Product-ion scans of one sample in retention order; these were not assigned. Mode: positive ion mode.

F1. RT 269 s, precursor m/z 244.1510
[
	x=79.0152 y=15
	x=97.1209 y=11
	x=106.0337 y=10
	x=111.0491 y=10
	x=118.0374 y=11
	x=124.0599 y=15
	x=126.0947 y=10
	x=130.0335 y=19
	x=139.0517 y=10
	x=142.0478 y=11
	x=153.0449 y=11
	x=159.0409 y=100
	x=160.0249 y=12
	x=160.0446 y=29
	x=164.0567 y=12
	x=172.0498 y=40
	x=172.0830 y=12
	x=173.0541 y=12
	x=174.0605 y=11
	x=184.0525 y=12
	x=186.0673 y=11
	x=244.1493 y=60
]

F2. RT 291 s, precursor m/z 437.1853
[
	x=84.0428 y=13
	x=84.9917 y=10
	x=118.0633 y=11
	x=129.9600 y=10
	x=159.0630 y=14
	x=159.0831 y=8
	x=164.9050 y=10
	x=184.0498 y=13
	x=186.0974 y=10
	x=191.0913 y=9
	x=228.1181 y=11
	x=264.0380 y=8
	x=284.2157 y=12
	x=303.1069 y=18
	x=303.1495 y=11
	x=304.1090 y=10
	x=306.2902 y=9
	x=337.2061 y=12
	x=358.1779 y=9
	x=366.3053 y=8
	x=379.2091 y=8
	x=437.1837 y=100
]

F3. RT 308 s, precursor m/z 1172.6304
[
	x=104.0725 y=13
	x=250.1941 y=11
	x=274.0719 y=9
	x=341.1273 y=10
	x=358.1607 y=100
	x=359.1608 y=18
	x=360.1832 y=9
	x=437.1775 y=12
	x=472.2511 y=10
	x=478.2721 y=9
	x=481.5689 y=9
	x=504.3091 y=11
	x=520.3448 y=14
	x=542.3132 y=30
	x=585.3384 y=11
	x=756.5644 y=29
	x=757.5524 y=19
	x=758.5674 y=11
	x=834.1601 y=9
	x=887.4153 y=11
	x=966.2245 y=10
	x=1169.6682 y=11
]

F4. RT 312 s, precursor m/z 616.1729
[
	x=104.0751 y=9
	x=133.0590 y=9
	x=134.0402 y=10
	x=135.0111 y=8
	x=142.9214 y=9
	x=165.0414 y=9
	x=201.0801 y=8
	x=264.0867 y=9
	x=284.2812 y=12
	x=302.2862 y=15
	x=337.2685 y=9
	x=393.9133 y=9
	x=404.1069 y=8
	x=437.1927 y=13
	x=438.1820 y=9
	x=498.1488 y=8
	x=529.2198 y=11
	x=557.1612 y=37
	x=558.1703 y=13
	x=559.1623 y=11
	x=614.1860 y=8
	x=616.1705 y=100
]

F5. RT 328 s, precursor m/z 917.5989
[
	x=284.2797 y=5
	x=339.2769 y=41
	x=340.2789 y=12
	x=438.2889 y=50
	x=439.2919 y=19
	x=440.3068 y=5
	x=462.2877 y=18
	x=463.2917 y=6
	x=480.3021 y=100
	x=481.3047 y=29
	x=482.3047 y=6
	x=482.3520 y=4
]

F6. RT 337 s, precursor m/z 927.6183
[
	x=86.0548 y=15
	x=104.0731 y=15
	x=184.0511 y=27
	x=260.0922 y=16
	x=327.1263 y=15
	x=327.2882 y=14
	x=337.2647 y=19
	x=407.2458 y=16
	x=464.3086 y=100
	x=464.4224 y=16
	x=465.3083 y=53
	x=471.2744 y=14
	x=487.2980 y=15
	x=522.3421 y=18
	x=530.3475 y=46
	x=532.3433 y=27
	x=570.3486 y=18
	x=573.5046 y=15
	x=723.5009 y=14
	x=756.5416 y=17
	x=923.0011 y=19
	x=924.0250 y=18
]

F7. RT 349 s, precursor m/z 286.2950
[
	x=91.0150 y=6
	x=95.0487 y=9
	x=109.0714 y=8
	x=118.8858 y=13
	x=124.0510 y=8
	x=126.8550 y=8
	x=137.8817 y=8
	x=160.0450 y=8
	x=160.0626 y=9
	x=178.9099 y=7
	x=181.0518 y=8
	x=186.0349 y=7
	x=190.9456 y=6
	x=209.0543 y=8
	x=225.1102 y=5
	x=227.9139 y=7
	x=228.9626 y=7
	x=268.2738 y=10
	x=284.1855 y=9
	x=284.2111 y=7
	x=284.2827 y=7
	x=284.3167 y=100
]

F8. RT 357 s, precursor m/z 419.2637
[
	x=65.0653 y=14
	x=89.0265 y=13
	x=95.0625 y=11
	x=97.0290 y=9
	x=98.9464 y=8
	x=107.0499 y=11
	x=123.0853 y=9
	x=127.0076 y=9
	x=129.0614 y=11
	x=134.0403 y=11
	x=149.1081 y=8
	x=155.9839 y=11
	x=157.0436 y=12
	x=182.9863 y=11
	x=221.0366 y=10
	x=231.1162 y=11
	x=255.1339 y=13
	x=267.2399 y=11
	x=389.1381 y=8
	x=391.0228 y=8
	x=404.7029 y=10
	x=419.2686 y=100
]

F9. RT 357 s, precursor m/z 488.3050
[
	x=87.8817 y=9
	x=107.0498 y=7
	x=120.9327 y=20
	x=123.0433 y=9
	x=145.9703 y=7
	x=158.9554 y=7
	x=165.9546 y=8
	x=176.9679 y=61
	x=178.0084 y=7
	x=190.1444 y=7
	x=194.9848 y=11
	x=226.2305 y=10
	x=301.1298 y=7
	x=327.2794 y=7
	x=365.2930 y=20
	x=367.3036 y=15
	x=427.2492 y=22
	x=428.2496 y=8
	x=445.2618 y=100
	x=446.2611 y=57
	x=447.2802 y=25
	x=488.3010 y=13
]

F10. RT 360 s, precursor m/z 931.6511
[
	x=198.0281 y=5
	x=294.2997 y=8
	x=312.3154 y=7
	x=448.3121 y=13
	x=449.3125 y=4
	x=466.3221 y=100
	x=467.3237 y=36
	x=468.3325 y=6
	x=469.3397 y=4
	x=663.4553 y=6
]

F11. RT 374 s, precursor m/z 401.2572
[
	x=81.0309 y=11
	x=86.0567 y=10
	x=91.0208 y=18
	x=94.0279 y=9
	x=131.0572 y=9
	x=133.0291 y=9
	x=159.0957 y=11
	x=167.0603 y=10
	x=170.1714 y=9
	x=172.0623 y=9
	x=202.0623 y=12
	x=207.1357 y=11
	x=231.1672 y=9
	x=238.9581 y=11
	x=264.2384 y=9
	x=268.1308 y=9
	x=296.7899 y=9
	x=311.2809 y=14
	x=313.2393 y=10
	x=391.3132 y=10
	x=399.2990 y=100
	x=401.2629 y=9
]

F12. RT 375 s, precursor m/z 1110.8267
[
	x=184.0482 y=9
	x=339.2720 y=5
	x=666.4796 y=5
	x=667.4877 y=7
	x=697.4700 y=8
	x=703.5723 y=8
	x=720.5792 y=5
	x=725.5638 y=10
	x=726.5440 y=5
	x=734.5774 y=8
	x=741.7090 y=5
	x=744.5956 y=5
	x=754.5386 y=7
	x=756.5498 y=100
	x=756.6974 y=6
	x=757.5590 y=41
	x=758.5639 y=18
	x=780.5910 y=5
	x=782.5628 y=8
	x=783.5640 y=7
	x=784.5654 y=7
	x=817.5760 y=5
]

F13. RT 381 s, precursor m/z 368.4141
[
	x=76.9986 y=11
	x=81.0280 y=16
	x=91.0183 y=10
	x=105.0388 y=13
	x=107.0559 y=15
	x=109.0672 y=14
	x=119.0181 y=10
	x=121.0682 y=14
	x=124.0776 y=10
	x=135.0856 y=22
	x=147.0913 y=13
	x=149.1057 y=20
	x=215.1628 y=15
	x=235.1134 y=10
	x=266.1678 y=12
	x=268.2803 y=11
	x=311.2840 y=20
	x=324.3087 y=22
	x=325.1372 y=10
	x=342.3032 y=11
	x=352.2615 y=10
	x=368.4147 y=100
]

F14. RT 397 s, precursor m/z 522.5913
[
	x=85.0634 y=2
	x=86.0125 y=2
	x=112.9665 y=2
	x=184.0491 y=5
	x=219.1606 y=2
	x=249.1201 y=2
	x=283.0811 y=2
	x=284.2732 y=3
	x=334.1562 y=2
	x=341.2931 y=2
	x=348.3532 y=9
	x=349.3563 y=3
	x=350.3394 y=2
	x=366.3622 y=3
	x=366.4136 y=2
	x=381.3124 y=3
	x=401.0318 y=2
	x=454.0496 y=2
	x=496.6716 y=2
	x=519.2650 y=3
	x=520.5817 y=7
	x=522.5922 y=100
]

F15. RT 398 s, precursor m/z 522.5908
[
	x=79.0152 y=3
	x=97.0641 y=3
	x=109.0694 y=3
	x=123.1536 y=3
	x=184.0434 y=3
	x=184.0688 y=3
	x=185.1332 y=3
	x=228.2053 y=3
	x=228.8124 y=3
	x=256.2399 y=3
	x=270.2996 y=3
	x=276.6916 y=3
	x=279.1498 y=3
	x=298.3023 y=3
	x=331.1480 y=3
	x=348.3505 y=9
	x=349.3500 y=6
	x=468.7683 y=4
	x=481.8483 y=3
	x=519.5640 y=3
	x=520.5764 y=6
	x=522.5928 y=100
]

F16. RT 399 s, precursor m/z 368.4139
[
	x=69.0737 y=11
	x=86.9390 y=8
	x=105.0341 y=20
	x=109.0664 y=19
	x=110.9444 y=9
	x=123.0543 y=10
	x=131.0550 y=8
	x=147.0885 y=10
	x=159.0952 y=14
	x=191.0666 y=9
	x=217.1429 y=8
	x=225.1581 y=10
	x=229.1734 y=17
	x=243.1933 y=8
	x=244.0933 y=10
	x=244.2424 y=9
	x=250.9652 y=9
	x=311.1493 y=8
	x=324.3053 y=11
	x=364.7281 y=8
	x=366.4006 y=12
	x=368.4124 y=100
]

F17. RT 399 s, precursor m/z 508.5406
[
	x=102.0662 y=5
	x=143.0973 y=6
	x=150.1172 y=6
	x=183.0371 y=6
	x=214.1067 y=6
	x=236.2154 y=6
	x=254.2633 y=8
	x=256.2487 y=21
	x=257.2465 y=6
	x=258.2520 y=6
	x=268.2903 y=6
	x=283.2481 y=12
	x=285.2803 y=7
	x=335.3324 y=6
	x=400.3708 y=6
	x=426.1927 y=6
	x=442.2905 y=6
	x=465.5071 y=7
	x=467.3189 y=9
	x=475.8537 y=5
	x=493.5923 y=5
	x=508.5385 y=100
]

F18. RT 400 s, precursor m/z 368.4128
[
	x=81.0325 y=9
	x=93.0334 y=10
	x=109.0672 y=12
	x=117.0392 y=12
	x=119.0506 y=11
	x=120.0573 y=12
	x=121.0704 y=10
	x=146.0738 y=9
	x=147.0936 y=15
	x=148.0607 y=11
	x=172.1013 y=12
	x=173.1039 y=11
	x=184.1496 y=14
	x=186.1218 y=11
	x=187.1295 y=10
	x=210.1597 y=10
	x=257.2112 y=9
	x=257.2495 y=9
	x=259.1151 y=11
	x=270.2508 y=11
	x=311.3051 y=9
	x=368.4167 y=100
]

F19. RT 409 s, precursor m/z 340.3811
[
	x=95.0545 y=14
	x=96.0479 y=9
	x=157.0456 y=9
	x=159.0880 y=10
	x=173.0702 y=14
	x=175.0297 y=10
	x=185.9589 y=9
	x=200.1139 y=9
	x=254.1053 y=11
	x=264.2478 y=9
	x=268.2802 y=9
	x=283.2544 y=7
	x=284.2155 y=9
	x=294.2741 y=8
	x=296.1442 y=11
	x=296.3137 y=9
	x=297.1360 y=10
	x=316.1378 y=13
	x=322.3434 y=10
	x=324.3146 y=33
	x=338.3282 y=8
	x=340.3825 y=100
]

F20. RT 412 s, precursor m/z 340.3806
[
	x=79.0222 y=9
	x=131.0571 y=8
	x=137.0308 y=10
	x=198.1052 y=5
	x=230.1193 y=4
	x=232.9049 y=5
	x=236.2182 y=6
	x=240.0902 y=5
	x=250.0430 y=7
	x=251.1162 y=7
	x=264.2511 y=10
	x=274.8622 y=9
	x=284.2759 y=6
	x=296.1359 y=4
	x=296.2864 y=9
	x=297.1149 y=6
	x=299.0338 y=7
	x=310.2799 y=9
	x=324.3096 y=7
	x=324.3562 y=5
	x=338.3240 y=11
	x=340.3832 y=100
]

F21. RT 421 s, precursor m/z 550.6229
[
	x=95.0468 y=10
	x=111.0805 y=11
	x=166.0672 y=11
	x=181.0599 y=11
	x=187.1295 y=9
	x=248.1855 y=11
	x=254.2355 y=10
	x=270.2606 y=9
	x=270.2971 y=13
	x=298.3370 y=10
	x=313.2532 y=12
	x=364.3560 y=10
	x=367.3524 y=10
	x=369.7569 y=9
	x=464.2039 y=10
	x=471.4491 y=12
	x=473.4022 y=9
	x=508.5305 y=12
	x=516.4734 y=10
	x=522.6542 y=11
	x=547.5588 y=9
	x=550.6221 y=100
]

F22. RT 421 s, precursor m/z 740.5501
[
	x=88.0402 y=4
	x=132.0767 y=4
	x=139.9041 y=4
	x=184.0507 y=100
	x=185.0559 y=18
	x=186.0539 y=11
	x=255.2160 y=4
	x=260.1531 y=5
	x=292.8914 y=4
	x=600.5380 y=4
	x=603.5355 y=9
	x=622.4819 y=4
	x=630.4729 y=4
	x=662.5013 y=7
	x=675.8925 y=4
	x=681.4861 y=5
	x=682.4507 y=4
	x=683.4977 y=5
	x=697.5341 y=11
	x=699.5247 y=5
	x=736.5797 y=7
	x=740.5548 y=14
]

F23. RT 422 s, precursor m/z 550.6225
[
	x=97.0602 y=9
	x=184.0526 y=6
	x=198.9542 y=7
	x=254.2261 y=7
	x=264.2578 y=6
	x=271.2716 y=6
	x=282.2618 y=6
	x=288.1306 y=6
	x=296.1977 y=8
	x=296.3243 y=7
	x=298.2542 y=7
	x=363.1559 y=6
	x=364.1588 y=6
	x=377.2065 y=6
	x=377.3880 y=7
	x=379.4073 y=6
	x=464.5210 y=8
	x=492.5592 y=6
	x=520.5522 y=6
	x=548.5653 y=7
	x=548.6214 y=7
	x=550.6227 y=100
]

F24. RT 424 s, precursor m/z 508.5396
[
	x=85.0833 y=2
	x=88.0373 y=2
	x=96.9797 y=3
	x=123.0805 y=3
	x=163.0800 y=3
	x=172.1454 y=3
	x=229.2212 y=2
	x=236.2138 y=4
	x=250.2357 y=5
	x=254.2746 y=3
	x=256.2426 y=12
	x=256.2874 y=3
	x=262.2340 y=8
	x=280.2473 y=3
	x=284.2811 y=9
	x=284.3221 y=3
	x=341.3813 y=2
	x=354.3537 y=3
	x=381.4301 y=2
	x=408.3893 y=3
	x=409.3680 y=2
	x=508.5394 y=100
]

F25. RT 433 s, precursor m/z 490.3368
[
	x=118.0540 y=6
	x=173.0197 y=5
	x=201.0901 y=6
	x=242.2652 y=6
	x=242.3010 y=6
	x=248.8486 y=6
	x=249.0478 y=18
	x=250.0858 y=6
	x=270.2969 y=13
	x=282.3069 y=6
	x=302.9678 y=6
	x=305.1141 y=41
	x=306.1170 y=15
	x=361.1806 y=100
	x=362.1822 y=37
	x=379.4003 y=6
	x=417.2450 y=43
	x=418.2482 y=18
	x=422.1286 y=6
	x=473.3120 y=11
	x=474.3174 y=14
	x=487.3564 y=6
]

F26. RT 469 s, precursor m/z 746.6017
[
	x=85.0449 y=9
	x=98.9501 y=10
	x=114.0256 y=9
	x=129.0706 y=15
	x=136.0457 y=9
	x=147.0487 y=12
	x=179.0909 y=9
	x=184.0483 y=100
	x=226.0957 y=10
	x=258.9840 y=9
	x=263.2245 y=9
	x=265.0986 y=11
	x=268.1534 y=13
	x=296.1189 y=9
	x=398.2095 y=9
	x=406.3151 y=9
	x=506.0228 y=9
	x=511.7945 y=10
	x=521.7729 y=9
	x=590.1819 y=10
	x=635.7099 y=10
	x=744.5825 y=10
]

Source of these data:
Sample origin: Homo sapiens
MS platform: maXis
Method: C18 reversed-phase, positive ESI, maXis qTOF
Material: sputum
Study: Cross Sectional CF Sputum Samples
